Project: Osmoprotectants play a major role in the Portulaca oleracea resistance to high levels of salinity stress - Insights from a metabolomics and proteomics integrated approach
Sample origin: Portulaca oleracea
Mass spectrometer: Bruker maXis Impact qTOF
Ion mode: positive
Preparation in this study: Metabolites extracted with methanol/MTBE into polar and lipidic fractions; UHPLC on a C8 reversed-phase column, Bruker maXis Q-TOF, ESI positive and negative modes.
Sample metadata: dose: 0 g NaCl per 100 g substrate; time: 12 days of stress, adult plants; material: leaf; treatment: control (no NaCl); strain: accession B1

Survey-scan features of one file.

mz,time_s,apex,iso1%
494.6,914,1.5e3,-
283.3,914,2.3e3,-
265.3,914,2.0e3,-
477.8,914,1.2e3,-
226.2,915,2.4e3,-
766.5,916,2.5e3,-
771.5,916,1.5e3,-
229.2,916,1.1e3,-
144.0,917,1.2e3,-
194.1,917,2.1e3,-
767.5,917,1.3e3,-
353.3,917,1.3e3,-
323.1,918,2.2e3,-
684.4,918,1.6e3,-
727.5,918,2.5e3,-
699.4,918,1.6e3,-
162.0,918,1.4e3,-
299.3,919,1.3e3,-
280.3,920,1.3e3,-
150.1,920,1.3e3,-
611.4,920,3.1e3,-
361.3,920,2.7e3,-
596.4,920,2.5e3,-
655.4,920,2.5e3,-
393.3,920,2.0e3,-
328.3,920,1.4e3,-
355.3,920,1.3e3,-
219.1,921,2.5e3,-
363.3,921,1.5e3,-
305.3,921,2.5e3,-
256.3,921,2.0e3,-
226.2,921,2.0e3,-
195.1,921,1.8e3,-
349.3,921,3.1e3,-
257.2,921,2.5e3,-
284.3,921,2.3e3,-
141.1,921,2.2e3,-
331.1,921,2.2e3,-
339.3,921,1.8e3,-
293.2,922,1.7e3,-
368.4,922,3.0e3,-
340.3,922,3.0e3,-
150.1,922,1.9e3,-
512.4,923,1.6e3,-
443.3,923,1.5e3,-
441.3,923,2.6e3,-
730.5,923,2.3e3,-
567.3,923,2.2e3,-
523.5,923,2.1e3,-
268.1,923,2.0e3,-
485.3,923,1.9e3,-
529.4,923,1.4e3,-
339.3,923,1.8e3,-
468.4,923,1.6e3,-
355.3,923,1.5e3,-
284.3,924,2.1e3,-
429.3,924,1.9e3,-
370.3,924,2.5e3,-
459.4,924,2.3e3,-
479.3,924,1.8e3,-
391.2,924,1.7e3,-
435.3,924,1.7e3,-
353.3,924,1.5e3,-
414.3,924,2.9e3,-
550.9,924,1.5e3,-
271.2,925,1.6e3,-
399.3,925,1.4e3,-
494.6,925,1.4e3,-
385.3,925,2.1e3,-
162.0,925,1.4e3,-
331.2,925,2.7e3,-
391.2,925,1.7e3,-
263.9,926,1.1e3,-
570.4,926,1.5e3,-
144.0,926,1.4e3,-
556.4,926,1.4e3,-
100.1,927,2.3e3,-
341.3,927,2.3e3,-
329.2,927,1.9e3,-
250.2,927,1.4e3,-
116.0,927,1.3e3,-
310.2,927,1.8e3,-
385.3,927,1.6e3,-
284.3,928,2.5e3,-
523.6,928,2.0e3,-
325.2,928,1.4e3,-
283.2,928,1.1e3,-
585.4,929,1.7e3,-
150.1,929,1.7e3,-
569.4,930,2.3e3,-
550.9,930,1.5e3,-
317.3,930,1.3e3,-
551.6,931,2.2e3,-
429.3,931,1.5e3,-
363.3,931,1.3e3,-
636.5,931,1.3e3,-
477.8,932,1.7e3,-
570.4,932,1.6e3,-
194.1,933,1.8e3,-
570.5,934,2.3e3,-
238.1,934,1.7e3,-
243.2,934,1.7e3,-
141.1,934,1.4e3,-
393.3,935,2.2e3,-
600.5,935,1.6e3,-
393.3,936,1.6e3,-
637.9,936,3.2e3,-
144.0,936,1.8e3,-
81.0,936,1.5e3,-
551.9,937,1.6e3,-
604.4,937,1.5e3,-
345.1,937,2.3e3,-
307.2,937,1.7e3,-
551.6,938,1.9e3,-
788.5,938,1.8e3,-
537.9,938,1.5e3,-
635.4,938,2.2e3,-
517.4,939,1.5e3,-
283.2,939,1.4e3,-
532.4,939,1.3e3,-
393.3,939,2.2e3,-
424.4,939,1.6e3,-
573.9,939,1.6e3,-
549.4,939,1.9e3,-
385.2,940,2.5e3,-
344.3,940,1.8e3,-
738.4,940,1.4e3,-
640.4,940,1.3e3,-
309.2,940,2.9e3,-
636.0,940,2.3e3,-
435.3,940,1.3e3,-
263.2,940,2.5e3,-
473.3,941,2.5e3,-
144.0,941,1.3e3,-
699.4,941,1.2e3,-
651.4,941,1.7e3,-
162.0,941,1.5e3,-
100.5,941,1.4e3,-
707.5,941,1.3e3,-
141.1,941,1.3e3,-
327.2,941,1.3e3,-
635.4,941,2.9e3,-
527.4,941,2.0e3,-
552.4,941,1.8e3,-
515.9,941,1.7e3,-
638.4,942,2.1e3,-
694.4,942,2.0e3,-
84.1,942,1.7e3,-
551.9,943,2.0e3,-
136.0,943,1.5e3,-
635.5,943,2.8e3,-
655.3,943,2.3e3,-
644.5,943,1.8e3,-
751.5,943,1.4e3,-
611.3,944,2.1e3,-
493.9,944,1.8e3,-
664.5,944,1.5e3,-
606.4,944,1.3e3,-
607.4,944,2.7e3,-
397.3,944,1.4e3,-
696.0,944,1.3e3,-
605.4,945,1.5e3,-
600.5,945,3.1e3,-
474.3,945,1.4e3,-
529.9,946,2.8e3,-
245.1,946,1.6e3,-
134.0,946,1.5e3,-
263.2,946,1.2e3,-
469.4,946,1.6e3,-
518.4,946,1.6e3,-
577.4,946,1.6e3,-
421.3,946,3.0e3,-
518.3,946,2.5e3,-
561.4,946,2.2e3,-
474.3,946,1.7e3,-
488.4,946,1.7e3,-
546.4,946,1.4e3,-
533.3,947,1.8e3,-
524.3,947,1.8e3,-
435.2,947,2.1e3,-
393.3,947,2.0e3,-
530.4,947,1.7e3,-
527.4,948,2.7e3,-
488.4,948,2.1e3,-
451.4,948,1.9e3,-
489.3,948,1.8e3,-
98.5,948,1.4e3,-
107.1,948,2.3e3,-
169.0,948,1.8e3,-
336.3,948,1.6e3,-
445.3,949,1.9e3,-
261.9,949,1.1e3,-
408.3,949,1.8e3,-
532.4,949,1.7e3,-
707.5,949,1.5e3,-
380.3,949,3.2e3,-
107.1,949,3.1e3,-
401.3,949,3.0e3,-
398.3,949,1.2e3,-
393.3,950,1.8e3,-
